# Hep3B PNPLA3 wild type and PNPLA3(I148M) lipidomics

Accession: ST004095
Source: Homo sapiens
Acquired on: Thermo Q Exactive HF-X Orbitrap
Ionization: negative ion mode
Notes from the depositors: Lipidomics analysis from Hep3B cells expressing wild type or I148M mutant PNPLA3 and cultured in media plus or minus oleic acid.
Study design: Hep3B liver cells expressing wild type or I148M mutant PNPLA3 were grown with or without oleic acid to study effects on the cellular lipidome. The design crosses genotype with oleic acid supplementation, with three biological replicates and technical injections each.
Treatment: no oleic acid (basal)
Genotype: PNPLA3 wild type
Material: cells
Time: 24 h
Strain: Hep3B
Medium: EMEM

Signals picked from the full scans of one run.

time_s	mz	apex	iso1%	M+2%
1025	1060.6497	6.5e4	-	-
1025	782.6112	6.3e4	-	-
1025	239.1288	3.7e4	-	-
1025	984.7382	8.1e4	-	-
1025	921.6797	4.5e4	-	-
1025	1097.8604	3.5e4	-	-
1026	766.6180	1.8e5	60	-
1026	983.7324	7.7e4	-	-
1026	280.9831	7.0e4	-	-
1026	1411.9057	6.7e4	93	-
1026	954.6984	4.9e4	-	-
1027	698.6309	1.5e5	42	-
1027	214.4572	1.1e5	-	-
1027	771.6396	9.7e4	56	-
1027	473.2826	9.3e4	-	-
1027	778.6113	7.7e4	-	-
1027	736.5852	7.3e4	-	-
1027	861.5942	6.8e4	-	-
1027	664.6267	6.2e4	-	-
1027	692.2889	6.1e4	-	-
1027	402.9849	4.7e4	-	-
1027	385.9389	4.6e4	-	-
1027	332.9221	4.4e4	-	-
1027	372.9018	4.1e4	-	-
1027	297.1620	3.9e4	-	-
1027	816.6096	3.6e4	-	-
1027	315.2541	3.6e4	-	-
1028	868.6058	1.4e5	49	-
1028	1009.7485	7.9e4	90	-
1028	244.9006	7.9e4	-	-
1028	936.5934	4.7e4	-	-
1028	227.9817	4.1e4	-	-
1029	920.6766	9.1e4	-	-
1029	988.7022	5.0e4	-	-
1029	1224.8207	4.6e4	58	-
1030	312.1721	4.3e4	-	-
1030	720.5904	4.1e4	-	-
1031	857.6759	2.6e5	-	-
1031	953.6943	7.3e4	-	-
1031	838.6342	4.5e4	-	-
1031	744.5978	4.4e4	-	-
1034	696.6072	9.1e4	54	56
1034	723.6268	7.9e4	56	-
1034	660.6314	4.3e4	-	-
1035	668.6208	2.8e5	36	10
1035	736.6132	1.7e5	57	-
1035	820.6461	9.8e4	-	-
1035	690.6412	8.0e4	-	-
1035	699.6110	4.3e4	-	-
1035	228.9633	3.7e4	-	-
1035	915.6900	2.4e5	33	-
1035	956.6589	4.8e4	-	-
1036	650.5169	4.5e4	-	-
1037	986.6085	7.6e4	67	-
1038	918.6190	2.3e5	52	19
1038	872.6388	1.7e5	73	-
1038	863.7049	8.1e4	-	-
1038	727.6477	5.2e4	-	-
1038	860.1702	4.4e4	-	-
1038	462.3229	4.0e4	-	-
1038	612.5645	3.9e4	-	-
1038	688.9581	3.8e4	-	-
1039	747.6168	1.5e5	-	-
1039	890.6736	1.1e5	46	-
1039	1057.6377	1.1e5	70	-
1039	973.6716	8.3e4	85	-
1039	870.7048	7.7e4	-	-
1039	945.7285	6.5e4	59	-
1039	641.4805	3.6e4	-	-
1040	1063.6545	2.0e5	74	23
1040	989.6510	1.5e5	77	29
1040	510.4975	1.1e5	27	-
1040	658.4784	5.5e4	-	-
1040	911.7064	5.4e4	-	-
1040	245.9836	5.1e4	-	-
1040	1011.6407	5.1e4	94	-
1040	859.2307	4.8e4	-	-
1040	541.4832	4.0e4	-	-
1040	957.6612	3.8e4	-	-
1040	1036.7685	3.6e4	-	-
1040	825.6331	3.6e4	-	-
1041	896.6767	1.9e5	-	-
1041	1131.6418	1.3e5	57	-
1041	1029.8691	1.1e5	34	-
1041	1001.8419	1.0e5	72	65
1041	1125.8501	9.0e4	86	-
1041	964.7027	9.0e4	88	-
1041	1674.3813	8.5e4	94	62
1041	917.6507	7.2e4	-	-
1041	1199.6288	6.7e4	66	-
1041	795.6357	6.6e4	-	-
1041	1125.6237	6.4e4	72	-
1041	1193.6102	5.7e4	57	-
1041	962.6858	5.6e4	76	-
1041	1079.6287	4.6e4	62	-
1041	852.3932	4.6e4	-	-
1041	1042.6620	4.5e4	-	-
1041	898.6830	4.1e4	-	-
1041	486.0033	4.0e4	-	-
1041	530.3101	3.6e4	-	-
1042	1059.8900	1.5e5	72	-
1042	524.5132	9.9e4	-	-
1042	859.7698	8.6e4	-	-
1042	778.6382	6.3e4	-	-
1042	821.6496	5.5e4	-	-
1042	638.5911	3.9e4	-	-
1042	847.6645	3.6e4	-	-
1043	991.9025	2.0e5	74	25
1043	780.6353	1.8e5	43	-
1043	712.6464	1.8e5	48	-
1043	943.6536	7.6e4	75	-
1043	986.7578	4.6e4	-	-
1043	531.4087	4.4e4	-	-
1043	912.7104	3.7e4	-	-
1043	457.3887	3.6e4	-	-
1044	1208.8263	1.1e5	72	40
1044	897.6802	1.1e5	-	-
1044	997.6722	8.9e4	-	-
1044	985.6367	4.5e4	-	-
1044	982.6724	4.1e4	-	-
1044	757.6471	3.6e4	-	-
1044	732.6131	2.4e5	40	-
1044	849.6627	1.4e5	-	-
1044	762.6271	1.2e5	54	-
1044	635.6175	9.8e4	-	-
1044	695.6381	8.2e4	-	-
1044	359.0710	4.7e4	-	-
1044	1041.6586	4.4e4	-	-
1044	648.6320	3.8e4	-	-
1044	1261.5973	3.8e4	80	-
1044	876.6861	3.6e4	-	-
1046	670.5918	3.0e5	56	51
1046	697.6105	2.2e5	48	20
1046	862.6547	1.1e5	-	-
1047	634.6148	2.4e5	-	-
1047	778.6153	1.6e5	55	-
1047	794.5980	1.4e5	66	22
1047	840.6502	6.8e4	-	-
1047	666.5101	4.7e4	-	-
1047	894.6213	4.4e4	-	-
1047	525.4711	3.8e4	-	-
1048	710.6281	1.9e5	60	-
1048	847.6826	3.7e4	-	-
1050	1378.1084	1.5e5	76	46
1050	922.6918	3.6e4	-	-
1051	1290.1532	7.0e4	70	-
1051	212.9646	4.1e4	-	-
1052	662.6106	6.7e4	-	-
1053	764.6043	5.5e4	-	-
1053	863.6588	5.3e4	-	-
1053	870.7048	2.0e5	62	14
1055	762.5983	1.3e5	49	-
1055	938.6874	1.2e5	65	-
1055	867.6684	6.6e4	-	-
1056	792.6189	6.4e4	-	-
1056	846.6770	4.9e4	-	-
1057	670.6116	3.9e4	-	-
1057	876.6487	3.6e4	-	-
1058	774.6233	3.5e5	48	16
1059	852.6498	2.8e5	71	-
1059	866.6651	1.0e5	-	-
1059	696.6077	4.7e4	-	-
1060	814.6358	1.5e5	65	24
1060	758.6085	6.7e4	47	-
1060	267.0100	4.5e4	-	-
1061	784.6235	1.4e5	57	-
1061	748.6143	4.5e4	-	-
1062	900.7155	4.0e4	53	-
1063	710.6216	9.9e4	-	-
1063	719.5867	9.1e4	-	-
1063	834.6288	7.8e4	56	-
1063	737.6413	7.0e4	52	-
1063	738.5833	4.0e4	-	-
1063	213.9106	3.6e4	-	-
1064	711.6263	9.6e4	46	-
1064	704.6571	5.9e4	-	-
1064	642.5964	5.9e4	-	-
1064	766.6022	5.4e4	72	-
1064	674.6450	4.9e4	-	-
1064	772.6444	4.1e4	-	-
1064	1085.7803	9.8e4	64	-
1064	669.6149	4.8e4	-	-
1065	782.6114	4.1e4	-	-
1065	248.9451	3.8e4	-	-
1066	682.6366	1.4e5	42	-
1066	750.6241	1.1e5	52	-
1066	985.7485	1.1e5	63	30
1066	864.6492	8.5e4	49	-
1066	400.9094	4.0e4	-	-
1066	902.6865	3.9e4	-	-
1067	1011.7646	3.0e5	60	24
1067	845.6012	4.3e4	-	-
1067	249.0336	3.8e4	-	-
1068	1037.7800	2.2e5	68	26
1068	786.6386	5.7e4	62	-
1070	274.9770	5.3e4	-	-
1070	1368.9038	3.7e4	-	-
1071	720.5898	4.2e4	-	-
1072	204.9400	1.4e5	-	-
1072	878.6651	6.6e4	-	-
1072	741.5693	5.4e4	-	-
1073	854.6642	1.9e5	57	-
1073	339.2000	1.1e5	-	-
1073	202.9392	9.6e4	-	-
1073	792.6187	9.0e4	-	-
1073	514.8930	8.1e4	-	-
1073	875.7149	7.2e4	-	-
1073	595.5681	6.5e4	-	-
1073	567.5365	5.7e4	-	-
1073	243.1601	3.8e4	-	-
1073	504.9369	3.6e4	-	-
1074	780.6728	1.6e5	60	-
1074	1344.2723	1.6e5	85	-
1074	668.6133	1.1e5	-	-
1074	852.6494	1.0e5	67	-
1074	1334.2436	9.5e4	113	93
1074	689.3311	5.7e4	-	-
1074	577.5570	3.8e4	-	-
1074	793.5529	3.6e4	-	-
1075	214.4535	1.5e5	-	-
1075	497.4398	4.5e4	-	-
1076	884.7208	2.6e5	46	-
1076	234.9292	9.2e4	-	-
1076	206.9421	7.7e4	-	-
1076	588.8980	6.6e4	-	-
1076	302.8300	5.2e4	-	-
1077	446.9058	9.7e4	-	-
1077	582.8808	4.3e4	-	-
1078	230.9314	8.2e4	-	-
1078	1311.1242	3.7e4	-	-
1078	941.6984	4.9e4	-	-
1078	832.6078	4.0e4	-	-
1079	314.1124	3.8e4	-	-
1080	902.6659	5.6e4	58	-
1081	843.5929	1.6e5	-	-
1082	520.9103	1.8e5	-	-
1082	795.5889	3.8e4	-	-
1082	802.6334	3.5e4	-	-
1083	1317.8865	6.2e4	100	38
1083	692.6577	5.3e4	57	-
1084	1443.9328	6.6e4	100	-
1084	964.6238	6.1e4	50	-
1084	770.5745	5.2e4	40	-
1084	721.5877	3.5e4	50	-
1085	896.6366	1.5e5	49	-
1086	720.6519	2.9e5	45	14
1086	788.6393	2.0e5	56	20
1086	368.9617	9.1e4	-	-
1087	1017.8380	3.7e4	-	-
1087	248.8865	3.6e4	-	-
1088	708.6520	3.5e5	-	-
1088	776.6396	2.7e5	-	-
1088	1394.9189	7.4e4	-	-
1088	698.6242	5.4e4	-	-
1088	1040.9068	5.0e4	-	-
1088	1039.9034	4.8e4	-	-
1088	720.5904	4.6e4	-	-
1088	1107.8912	4.2e4	57	-
1088	825.6332	4.1e4	-	-
1088	536.8846	3.8e4	-	-
1089	1343.9022	3.0e5	80	38
1089	1365.8844	4.3e4	71	75
1089	705.5766	3.9e4	-	-
1091	696.6522	2.6e5	49	12
1091	666.6414	2.2e5	39	-
1091	764.6402	1.6e5	52	-
1091	734.6292	1.1e5	45	-
1091	1469.9483	8.9e4	94	-
1091	878.6656	8.6e4	58	27
1093	845.5987	4.5e4	-	-
1093	1441.9155	3.9e4	-	-
1094	1391.8997	1.3e5	76	-
1094	684.4562	5.8e4	96	-
1094	816.6500	4.8e4	50	-
1094	815.5631	3.9e4	-	-
1095	1419.9313	2.2e5	83	-
1096	248.8913	3.7e4	-	-
1097	1495.9627	6.0e4	95	-
1099	1417.9154	2.2e5	81	-
1099	762.6009	1.6e5	-	-
1099	1485.9024	6.8e4	82	40
1099	713.5381	6.0e4	-	-
1100	1445.9474	3.2e5	92	-
1100	692.6573	7.4e4	51	-
1100	822.6305	4.6e4	-	-
1100	662.6471	4.5e4	-	-
1100	830.5931	4.4e4	-	-
1100	249.0314	3.9e4	-	-
1101	698.6236	8.9e4	70	44
1101	697.4643	7.9e4	91	-
1101	1553.8910	4.0e4	94	-
1102	1467.9313	5.8e4	83	-
1102	823.6266	4.3e4	67	-
1102	748.6180	3.7e4	-	-
1103	696.6519	1.8e5	45	-
1103	764.6405	7.0e4	-	-
1104	1357.9168	8.1e4	81	-
1104	710.4715	7.1e4	93	-
1105	1511.9184	6.9e4	74	59
1105	1579.9047	4.2e4	101	-
1105	658.4777	3.9e4	-	-
1106	706.6727	8.2e4	47	-
1106	1493.9448	3.5e4	-	-
1107	1443.9303	2.0e5	90	-
1107	942.7176	8.6e4	54	-
1107	1013.7800	7.8e4	70	-
1108	1471.9634	2.1e5	86	-
1108	1039.7953	1.5e5	71	29
1108	538.5289	9.5e4	-	-
1109	1383.9333	1.6e5	92	46
1109	842.6657	5.6e4	66	-
1109	1405.9151	3.7e4	77	68
1110	887.7231	1.6e5	74	25
1110	848.6753	6.8e4	-	-
1110	248.9450	5.2e4	-	-
1111	537.5254	2.5e5	-	-
1112	820.7407	8.5e4	69	-
1112	249.0342	4.8e4	-	-
1112	874.6935	4.6e4	-	-
1112	248.8892	4.1e4	-	-
1112	1469.9448	1.2e5	81	-
1112	763.6043	9.1e4	31	-
1112	849.6789	4.5e4	-	-
1112	723.4792	3.7e4	107	-
1112	1494.9485	3.5e4	-	-
1113	203.9407	4.7e4	-	-
1113	918.7076	4.2e4	-	-
1114	1319.9025	4.9e4	77	42
1114	1459.9638	3.7e4	69	-
1115	1409.9505	2.5e5	70	43
1115	1367.8999	4.2e4	74	-
1116	1345.9173	2.4e5	76	38
1116	248.9724	1.6e5	-	-
1116	670.6289	7.1e4	53	-
1116	697.6472	3.9e4	-	-
1116	210.9160	3.5e4	-	-
1117	917.7056	1.1e5	-	-
1117	795.6358	6.2e4	-	-
1117	1461.9011	5.3e4	91	-
1117	1529.8943	4.0e4	-	-
1118	685.4650	4.6e4	108	-
1119	1393.9139	1.6e5	83	-
1119	890.6866	1.4e5	-	-
1120	1497.9755	1.1e5	99	-
1120	916.7023	1.7e5	-	-
1120	742.6324	5.1e4	-	-
1121	1435.9690	1.1e5	102	42
1121	681.6179	3.5e4	-	-
1122	698.4712	1.5e5	73	-
1122	891.6898	7.4e4	-	-
1122	1555.9055	6.4e4	102	50
1122	1482.9074	3.9e4	-	-
1123	1487.9172	1.3e5	87	40
1123	715.6133	7.9e4	-	-
1123	1011.8122	5.2e4	67	-
1123	1623.8931	3.8e4	85	-
1123	1007.8981	3.5e4	-	-
1124	790.6548	2.0e5	55	15
1124	706.6726	5.5e4	-	-
1124	712.6383	3.9e4	-	-
1125	860.5910	2.1e5	40	-
1126	748.6188	4.7e4	-	-
1126	582.5310	4.6e4	-	-
1127	474.2860	4.9e4	-	-
1127	566.5601	1.0e5	-	-
1127	214.4508	6.3e4	-	-
1127	1500.9965	5.4e4	-	-
1127	727.6001	4.9e4	-	-
1127	1507.9138	4.0e4	99	-
1127	816.6081	3.6e4	-	-
1128	711.4796	1.7e5	62	-
1128	694.6734	6.8e4	-	-
1128	1649.9084	5.3e4	93	45
1128	841.6267	4.1e4	-	-
1128	846.7562	3.5e4	-	-
1129	1513.9338	1.8e5	71	45
1129	473.2826	1.3e5	-	-
1129	1581.9206	9.1e4	80	58
1129	1495.9614	8.0e4	88	-
1129	808.7407	6.0e4	-	-
1129	1575.9047	3.6e4	-	-
1130	834.7566	9.5e4	45	-
1131	856.6801	9.9e4	78	-
1131	1359.9319	4.6e4	119	56
1132	737.5808	8.4e4	-	-
1133	727.6478	5.7e4	-	-
1133	812.5856	4.5e4	-	-
1134	1471.9619	3.1e5	99	-
1134	1676.9274	4.3e4	-	-
1134	1407.9302	3.8e4	79	-
1135	735.5820	2.2e5	50	-
1135	1385.9488	1.9e5	81	39
1135	1539.9486	9.6e4	93	49
1136	839.6188	1.1e5	65	-
1136	724.4868	9.6e4	78	-
1136	1607.9358	6.4e4	75	41
1136	724.6853	3.9e4	-	-
1136	230.9859	4.3e4	-	-
1137	1433.9455	7.1e4	77	-
1138	738.5833	4.2e4	-	-
